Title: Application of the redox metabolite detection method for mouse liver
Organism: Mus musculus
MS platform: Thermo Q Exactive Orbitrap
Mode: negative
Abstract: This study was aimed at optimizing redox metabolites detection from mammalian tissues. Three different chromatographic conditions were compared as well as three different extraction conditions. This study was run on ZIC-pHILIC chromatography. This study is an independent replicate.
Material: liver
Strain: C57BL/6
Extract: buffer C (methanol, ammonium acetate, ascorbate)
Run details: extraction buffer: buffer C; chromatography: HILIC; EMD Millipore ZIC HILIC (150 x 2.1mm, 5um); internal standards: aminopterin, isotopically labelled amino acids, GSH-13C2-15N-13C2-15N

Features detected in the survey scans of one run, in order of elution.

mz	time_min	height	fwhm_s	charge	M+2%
349.059	6.36	2.6e4	4	-	-
173.057	6.39	4.9e4	34	-	-
221.182	6.39	3.1e4	17	-	-
149.061	6.39	2.4e4	11	-	-
74.025	6.39	2.3e4	27	-	-
258.945	6.42	2.8e4	11	-	-
138.020	6.44	1.0e5	197	-	-
162.960	6.44	4.9e4	12	-	-
241.145	6.44	3.2e4	23	-	-
295.140	6.44	3.2e4	12	-	-
131.071	6.44	2.9e4	119	-	-
256.992	6.44	2.1e4	11	-	-
216.099	6.47	6.3e4	15	-	-
418.073	6.47	4.8e4	19	-	-
93.019	6.47	3.0e4	24	-	-
142.051	6.47	2.4e4	17	-	-
255.366	6.47	2.3e4	5	-	-
96.009	6.49	3.1e4	96	-	-
144.976	6.49	2.5e4	14	-	-
162.093	6.49	2.1e4	14	-	-
417.572	6.52	1.7e5	18	-	-
185.022	6.52	1.4e5	15	-	-
96.977	6.52	1.1e5	20	-	-
136.040	6.52	1.1e5	21	-	-
242.078	6.52	7.7e4	16	-	-
391.033	6.52	4.7e4	17	-	-
152.981	6.52	4.5e4	42	-	-
818.560	6.52	2.9e4	9	-	-
182.010	6.52	2.3e4	39	-	-
255.032	6.54	3.9e4	16	-	-
154.051	6.54	4.0e4	21	-	-
156.943	6.54	3.8e4	6	-	-
187.061	6.54	2.4e4	33	-	-
221.067	6.57	1.4e5	16	-	-
109.041	6.57	3.2e4	92	-	-
267.099	6.57	2.8e4	21	-	-
254.698	6.59	1.8e5	21	-	-
258.044	6.59	3.1e4	6	-	-
265.163	6.59	2.8e4	3	-	-
159.103	6.59	2.5e4	30	-	-
